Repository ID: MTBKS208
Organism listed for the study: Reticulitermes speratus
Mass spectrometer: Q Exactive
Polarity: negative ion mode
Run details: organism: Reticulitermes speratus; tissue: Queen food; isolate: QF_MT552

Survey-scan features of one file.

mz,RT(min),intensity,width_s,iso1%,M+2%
325.8624,22.52,1.1e4,20,-,-
419.9854,22.55,2.3e4,24,-,-
227.8940,22.55,1.5e4,20,-,-
424.8191,22.55,1.2e4,18,-,-
349.8672,22.58,1.2e4,8,-,-
453.3956,22.62,3.8e4,31,-,-
434.1656,22.62,1.4e4,26,-,-
570.2120,22.65,6.0e4,10,-,-
445.2757,22.65,3.7e4,22,-,-
586.1854,22.65,2.7e4,10,-,-
375.1665,22.65,1.3e4,26,-,-
373.1870,22.65,1.3e4,12,-,-
650.1555,22.69,7.3e4,14,-,-
661.1642,22.73,4.0e4,8,-,-
648.1559,22.73,3.6e4,24,-,-
647.1589,22.73,3.6e4,16,-,-
378.9814,22.75,2.1e4,20,-,-
345.1557,22.75,2.0e4,67,-,-
257.1394,22.75,1.9e4,38,-,-
315.1088,22.75,1.9e4,30,-,-
249.1495,22.75,1.8e4,22,-,-
390.8711,22.79,9.7e4,16,-,-
723.5971,22.79,8.7e4,18,-,-
299.9191,22.79,8.4e4,16,-,-
544.2357,22.79,8.2e4,14,-,-
229.9367,22.79,6.3e4,16,-,-
457.2272,22.79,6.3e4,12,-,-
393.2781,22.79,5.6e4,16,-,-
280.9831,22.79,3.5e4,50,-,-
320.8643,22.79,3.0e4,18,-,-
231.0057,22.79,1.6e4,22,-,-
331.1401,22.82,2.3e4,42,-,-
283.2643,22.88,3.2e4,82,-,-
245.1029,22.88,2.5e4,37,-,-
329.1608,22.88,1.7e4,12,-,-
616.2042,22.92,4.2e4,8,-,-
632.1828,22.92,3.3e4,12,-,-
329.1244,22.92,1.4e4,20,-,-
434.1656,22.92,1.1e4,18,-,-
304.9150,22.95,5.8e4,172,-,-
255.2328,22.98,1.1e4,21,-,-
401.1824,23.02,1.2e4,20,-,-
397.3327,23.08,5.4e4,12,-,-
437.4007,23.14,1.6e4,37,-,-
430.8855,23.18,1.4e4,20,-,-
343.8940,23.21,1.6e4,60,-,-
440.9254,23.21,1.5e4,14,-,-
294.9469,23.21,1.3e4,46,-,-
480.1715,23.21,1.2e4,40,-,-
656.7162,23.25,8.5e4,14,-,-
469.7816,23.25,6.9e4,14,-,-
465.7870,23.25,4.8e4,14,-,-
507.7985,23.25,3.8e4,18,-,-
241.8824,23.25,2.6e4,76,-,-
337.9525,23.25,1.2e4,23,-,-
338.8747,23.25,1.2e4,38,-,-
500.7852,23.28,5.1e4,14,26,-
359.9743,23.28,3.2e4,74,-,-
289.9373,23.28,2.8e4,48,-,-
403.1976,23.28,1.8e4,20,-,-
333.1194,23.28,1.6e4,18,-,-
351.8682,23.28,1.4e4,33,-,-
314.8516,23.28,1.3e4,31,-,-
658.7163,23.32,4.4e4,12,-,-
379.9366,23.32,3.1e4,169,-,-
529.8033,23.32,2.3e4,25,-,-
498.7871,23.32,1.9e4,14,-,-
313.1652,23.32,1.3e4,52,-,-
304.8697,23.32,1.2e4,12,-,-
305.9266,23.35,1.2e4,33,-,-
376.8915,23.38,1.4e4,130,-,-
382.8749,23.38,1.4e4,24,-,-
292.9584,23.41,1.8e4,33,-,-
391.8881,23.41,1.7e4,66,-,-
258.9521,23.41,1.4e4,152,-,-
359.1717,23.41,1.2e4,24,-,-
319.9059,23.44,1.2e4,152,-,-
326.8467,23.47,1.3e4,26,-,-
270.9710,23.50,3.0e4,238,-,-
299.1137,23.50,1.4e4,54,-,-
308.9358,23.54,1.8e4,167,-,-
336.9311,23.54,1.7e4,31,-,-
317.1607,23.54,1.5e4,15,-,-
240.9023,23.54,1.3e4,60,-,-
486.0742,23.54,1.3e4,17,-,-
401.1823,23.60,1.2e4,17,-,-
237.9075,23.63,1.2e4,105,-,-
371.1715,23.63,1.1e4,13,-,-
343.1401,23.66,1.3e4,15,-,-
277.8770,23.71,1.5e4,32,-,-
434.1657,23.71,1.2e4,58,-,-
433.8720,23.75,2.0e4,44,-,-
467.4116,23.75,1.7e4,31,-,-
317.1243,23.78,2.1e4,83,-,-
465.7871,23.81,8.5e4,8,-,-
323.9004,23.81,7.1e4,164,-,-
416.8471,23.81,4.9e4,8,-,-
453.2720,23.81,3.7e4,42,-,-
361.8902,23.81,2.9e4,31,-,-
304.8696,23.81,2.4e4,28,-,-
327.8775,23.81,2.3e4,67,-,-
271.0073,23.81,2.3e4,170,-,-
273.1346,23.81,2.0e4,68,-,-
463.2198,23.81,2.0e4,21,-,-
232.9248,23.81,1.9e4,16,-,-
387.8757,23.81,1.8e4,46,-,-
246.8638,23.81,1.6e4,21,-,-
317.8805,23.81,1.4e4,34,-,-
314.8514,23.81,1.2e4,54,-,-
275.9062,23.85,7.2e4,214,29,-
257.9135,23.85,3.2e4,122,-,-
369.8610,23.85,1.7e4,148,-,-
231.0870,23.85,1.5e4,21,-,-
341.2699,23.89,5.9e4,10,-,-
325.8624,23.89,1.8e4,81,-,-
387.8344,23.89,1.7e4,86,-,-
279.8567,23.89,1.7e4,26,-,-
377.9386,23.89,1.3e4,106,-,-
347.1352,23.89,1.3e4,56,-,-
375.8443,23.89,1.3e4,60,-,-
303.9387,23.89,1.3e4,18,-,-
281.8541,23.89,1.2e4,28,-,-
249.0669,23.92,3.0e4,102,-,-
291.8839,23.92,2.4e4,35,-,-
326.8467,23.95,1.7e4,95,-,-
326.9087,23.98,1.2e4,75,-,-
369.8441,24.01,2.4e4,34,-,-
436.8160,24.01,1.8e4,57,-,-
551.4693,24.01,1.7e4,16,-,-
377.8443,24.01,1.6e4,79,-,-
440.9252,24.01,1.3e4,30,-,-
498.7883,24.04,9.6e4,12,-,-
350.8582,24.04,8.2e4,10,-,-
252.9162,24.04,6.6e4,178,-,-
306.8593,24.04,5.8e4,8,-,-
356.8310,24.04,5.3e4,134,-,-
420.8417,24.04,5.1e4,160,-,-
320.8643,24.04,3.7e4,16,-,-
274.8591,24.04,3.0e4,39,-,-
340.8592,24.04,2.5e4,6,32,-
233.9465,24.04,2.4e4,101,-,-
229.9368,24.04,2.3e4,14,-,-
493.8199,24.04,1.4e4,18,-,-
433.2076,24.04,1.1e4,14,-,-
431.1926,24.08,1.3e4,16,-,-
255.0875,24.08,1.2e4,16,-,-
528.2763,24.11,2.6e4,8,-,-
451.3417,24.11,2.3e4,10,-,-
278.9026,24.15,1.1e4,26,-,-
254.9758,24.15,1.1e4,76,-,-
262.9117,24.22,1.5e4,132,-,-
505.3331,24.25,1.3e4,10,-,-
654.7214,24.28,6.4e4,15,-,-
478.8182,24.28,2.1e4,40,-,-
419.9856,24.32,2.9e4,167,-,-
251.1482,24.32,1.4e4,59,-,-
342.0520,24.32,1.4e4,66,-,-
246.8639,24.32,1.3e4,19,-,-
283.1916,24.32,1.2e4,69,-,-
539.7882,24.35,7.6e4,11,-,-
529.8031,24.35,7.5e4,19,-,-
557.8348,24.35,7.1e4,17,-,-
525.8086,24.35,4.9e4,16,-,-
353.8556,24.35,3.9e4,17,-,-
346.8643,24.35,3.5e4,20,-,-
315.8930,24.35,1.4e4,34,-,-
439.8148,24.35,1.4e4,57,-,-
387.1668,24.35,1.1e4,36,-,-
363.9560,24.39,1.1e4,61,-,-
323.9972,24.46,4.8e4,178,-,-
371.0045,24.46,1.5e4,12,-,-
729.1805,24.49,4.1e4,7,66,62
295.9054,24.49,2.8e4,140,-,-
292.8967,24.55,1.2e4,49,-,-
343.1403,24.55,1.1e4,57,-,-
338.8593,24.58,6.6e4,8,-,-
320.8865,24.58,5.6e4,151,-,-
236.9290,24.58,5.2e4,14,-,-
351.8678,24.58,5.2e4,12,-,-
311.8521,24.58,3.8e4,13,-,-
228.9599,24.58,3.3e4,15,-,-
327.1807,24.58,3.1e4,10,-,-
248.9218,24.58,3.0e4,119,-,-
521.2153,24.58,3.0e4,34,-,-
227.8940,24.58,3.0e4,8,-,-
336.8591,24.58,2.9e4,8,-,-
273.0982,24.58,2.9e4,11,-,-
324.8820,24.58,2.9e4,32,-,-
338.8744,24.58,2.6e4,15,-,-
409.9570,24.58,2.4e4,11,-,-
340.8599,24.58,2.4e4,12,-,-
349.8677,24.58,2.3e4,13,-,-
342.1180,24.58,2.2e4,64,-,-
313.1297,24.58,2.1e4,20,-,-
280.9409,24.58,2.0e4,19,-,-
231.0058,24.58,1.8e4,49,-,-
308.9057,24.58,1.7e4,57,-,-
375.8441,24.58,1.7e4,26,-,-
261.8511,24.58,1.7e4,47,-,-
259.1186,24.58,1.4e4,34,-,-
283.9295,24.61,1.4e4,34,-,-
493.8198,24.65,1.1e4,24,-,-
265.8511,24.68,1.3e4,107,-,-
256.8932,24.71,2.5e4,123,-,-
291.8653,24.71,1.4e4,210,-,-
221.8420,24.74,1.2e4,73,-,-
277.8769,24.77,1.2e4,69,-,-
507.7986,24.80,9.8e4,7,-,-
390.8710,24.80,9.2e4,7,-,-
309.8566,24.80,8.7e4,62,-,-
346.8644,24.80,5.2e4,15,-,-
236.9295,24.80,4.7e4,51,-,-
320.8642,24.80,4.6e4,17,-,-
482.8123,24.80,2.7e4,148,-,-
342.8250,24.80,2.6e4,13,-,-
274.8590,24.80,2.6e4,11,-,-
424.8190,24.80,2.2e4,19,-,-
246.8639,24.80,1.8e4,6,-,-
342.8550,24.80,1.6e4,9,-,-
388.8754,24.80,1.6e4,24,-,-
344.8657,24.80,1.5e4,50,-,-
361.1510,24.80,1.4e4,154,-,-
364.8741,24.80,1.3e4,14,-,-
315.8931,24.80,1.3e4,52,-,-
389.1822,24.80,1.2e4,58,-,-
253.9550,24.80,1.1e4,25,-,-
361.9711,24.80,1.1e4,48,-,-
319.8891,24.83,2.5e4,163,-,-
289.1296,24.83,1.7e4,19,-,-
299.1137,24.83,1.3e4,57,-,-
276.9070,24.86,1.2e4,25,-,-
459.3277,24.90,3.3e4,19,31,-
440.9253,24.90,1.4e4,29,-,-
403.1613,24.90,1.4e4,17,-,-
466.8350,24.90,1.4e4,34,-,-
328.9041,24.90,1.3e4,155,-,-
315.1449,24.93,1.5e4,250,-,-
382.0006,24.93,1.4e4,92,-,-
294.9467,24.93,1.1e4,66,-,-
353.8838,24.97,1.5e4,48,-,-
367.9082,24.97,1.4e4,73,-,-
465.7872,25.00,3.3e4,21,-,-
498.7868,25.00,2.4e4,13,-,-
371.0050,25.09,1.4e4,72,-,-
327.1808,25.09,1.1e4,31,-,-
496.7910,25.12,1.4e4,19,-,-
392.8698,25.15,1.2e4,17,-,-
361.0106,25.18,1.2e4,17,-,-
302.8989,25.22,1.3e4,70,-,-
305.9267,25.25,1.3e4,105,-,-
259.1187,25.25,1.2e4,90,-,-
359.1353,25.34,1.5e4,40,-,-
277.9039,25.34,1.4e4,23,-,-
257.9544,25.37,1.4e4,17,-,-
321.9044,25.40,1.3e4,95,-,-
337.9527,25.40,1.2e4,23,-,-
371.9013,25.43,1.5e4,74,-,-
299.0021,25.45,5.4e4,756,-,-
313.9685,25.45,1.6e4,79,-,-
254.9758,25.45,1.2e4,78,-,-
387.2034,25.45,1.1e4,59,-,-
310.9310,25.48,1.1e4,19,-,-
301.1294,25.51,1.4e4,117,-,-
539.4693,25.54,1.3e4,20,-,-
375.8442,25.60,1.2e4,44,-,-
431.2293,25.63,1.2e4,15,-,-
465.7872,25.66,5.5e4,14,-,-
507.7986,25.66,5.0e4,14,23,90
525.8087,25.66,3.3e4,17,-,-
337.8626,25.66,1.3e4,15,-,-
355.2860,25.69,3.8e4,10,-,-
429.1766,25.69,1.2e4,22,-,-
500.7852,25.73,9.8e4,12,-,-
539.7881,25.73,7.6e4,12,-,-
431.1948,25.73,3.3e4,14,-,-
474.1930,25.73,2.4e4,10,-,-
283.2644,25.77,5.6e4,14,-,-
470.1984,25.77,3.2e4,12,36,-
591.1206,25.77,2.1e4,10,-,-
433.1905,25.77,1.2e4,10,-,-
465.4319,25.80,6.8e4,19,41,-
403.1976,25.83,1.4e4,25,-,-
327.1807,25.83,1.4e4,50,-,-
397.3692,25.86,1.6e4,7,-,-
286.9090,25.89,1.1e4,37,-,-
272.9590,25.92,2.2e4,40,-,-
303.1088,25.92,1.1e4,48,-,-
288.9367,25.95,6.7e4,169,-,-
303.9136,25.95,4.9e4,44,-,-
221.0243,25.95,2.7e4,17,-,-
306.9094,25.95,2.7e4,20,-,-
434.1656,25.95,1.7e4,223,-,-
242.1760,25.95,1.2e4,36,-,-
447.2244,25.95,1.2e4,33,-,-
289.8857,25.98,2.2e4,24,-,-
241.9462,25.98,2.0e4,22,-,-
374.9900,25.98,1.4e4,29,-,-
335.8913,26.01,3.9e4,76,-,-
264.0303,26.01,2.7e4,29,-,-
271.1190,26.01,2.0e4,17,-,-
343.1401,26.01,1.6e4,36,-,-
477.2350,26.01,1.6e4,31,-,-
359.1716,26.01,1.4e4,44,-,-
285.1709,26.01,1.4e4,13,-,-
378.9815,26.01,1.3e4,15,-,-
283.1189,26.01,1.3e4,47,-,-
337.8623,26.01,1.3e4,19,-,-
382.0008,26.01,1.2e4,20,-,-
421.3096,26.05,1.3e4,10,-,-
530.2552,26.08,2.6e4,10,-,-
302.8991,26.11,1.2e4,9,-,-
469.7817,26.14,4.8e4,7,-,-
283.1916,26.14,1.3e4,29,-,-
389.1823,26.14,1.2e4,245,-,-
495.4429,26.17,4.9e4,16,27,-
256.8932,26.17,2.3e4,35,-,-
353.8962,26.17,1.9e4,45,-,-
349.9450,26.17,1.3e4,23,-,-
321.9044,26.17,1.3e4,51,-,-
436.8163,26.17,1.1e4,51,-,-
342.8252,26.23,1.3e4,27,-,-
336.9311,26.23,1.1e4,33,-,-
359.9742,26.25,2.3e4,50,-,-
343.8937,26.25,1.6e4,45,-,-
417.2129,26.25,1.3e4,210,-,-
480.1717,26.28,1.6e4,55,-,-
313.1295,26.28,1.5e4,26,-,-
520.2169,26.28,1.5e4,25,-,-
409.9568,26.28,1.3e4,50,-,-
369.8442,26.28,1.2e4,25,-,-
255.1239,26.28,1.1e4,14,-,-
535.4740,26.28,1.1e4,25,-,-
259.0823,26.31,1.2e4,147,-,-
292.8966,26.31,1.1e4,29,-,-
391.8879,26.34,1.3e4,29,-,-
387.8342,26.41,1.2e4,27,-,-
311.2230,26.41,1.2e4,21,-,-
310.9938,26.41,1.1e4,70,-,-
313.0545,26.44,2.3e4,37,-,-
276.9071,26.44,1.4e4,71,-,-
425.3645,26.47,4.7e4,11,35,-
353.8562,26.47,1.3e4,29,-,-
491.2643,26.47,1.2e4,23,-,-
359.1352,26.56,1.4e4,30,-,-
351.8678,26.59,9.7e4,16,-,-
232.9314,26.59,9.6e4,9,-,-
507.7989,26.59,9.5e4,9,-,-
299.9190,26.59,7.6e4,9,-,-
465.7869,26.59,6.6e4,9,-,-
311.8520,26.59,4.4e4,10,-,-
305.8607,26.59,4.0e4,14,-,-
251.9823,26.59,3.7e4,12,-,-
416.8471,26.59,3.6e4,9,-,-
480.9918,26.59,3.5e4,9,-,-
342.8545,26.59,3.4e4,10,-,-
229.9367,26.59,3.1e4,9,-,-
227.8942,26.59,2.9e4,9,-,-
274.8590,26.59,2.8e4,10,-,-
340.8599,26.59,2.8e4,14,-,-
315.8929,26.59,2.7e4,10,-,-
378.9811,26.59,2.2e4,10,-,-
239.1286,26.59,1.9e4,42,-,-
598.2436,26.63,4.3e4,12,-,-
501.3029,26.63,3.6e4,10,-,-
421.3099,26.63,2.0e4,12,-,-
547.2452,26.63,1.9e4,12,-,-
614.2179,26.63,1.6e4,12,-,-
794.5565,26.73,1.8e4,20,-,-
373.1871,26.73,1.5e4,103,-,-
333.1192,26.76,1.1e4,18,-,-
258.9521,26.79,1.3e4,177,-,-
479.4478,26.83,1.5e4,13,-,-
529.2696,26.89,2.4e4,36,-,-
253.9187,26.89,1.4e4,40,-,-
391.8879,27.00,1.3e4,20,-,-
243.0872,27.03,1.1e4,98,-,-
961.6064,27.10,2.9e4,8,82,-
321.9043,27.10,1.2e4,14,-,-
292.9584,27.13,1.6e4,31,-,-
391.0320,27.13,1.3e4,139,-,-
411.3846,27.13,1.2e4,9,-,-
373.1510,27.13,1.1e4,11,-,-
803.1981,27.22,3.1e4,9,79,59
509.4580,27.22,2.2e4,19,-,-
373.1870,27.22,1.2e4,56,-,-
303.1087,27.22,1.2e4,11,-,-
342.0516,27.22,1.1e4,35,-,-
505.3332,27.25,2.1e4,17,-,-
609.5226,27.28,7.2e4,9,34,-
626.5123,27.28,2.0e4,7,-,-
323.9004,27.31,4.9e4,318,-,-
593.5160,27.31,1.7e4,19,-,-
374.9900,27.31,1.5e4,37,-,-
424.8188,27.31,1.5e4,43,-,-
276.9072,27.31,1.1e4,111,-,-
321.9042,27.34,1.5e4,22,-,-
326.8468,27.34,1.4e4,80,-,-
298.1566,27.34,1.1e4,57,-,-
353.8838,27.37,1.4e4,85,-,-
379.1567,27.37,1.3e4,26,-,-
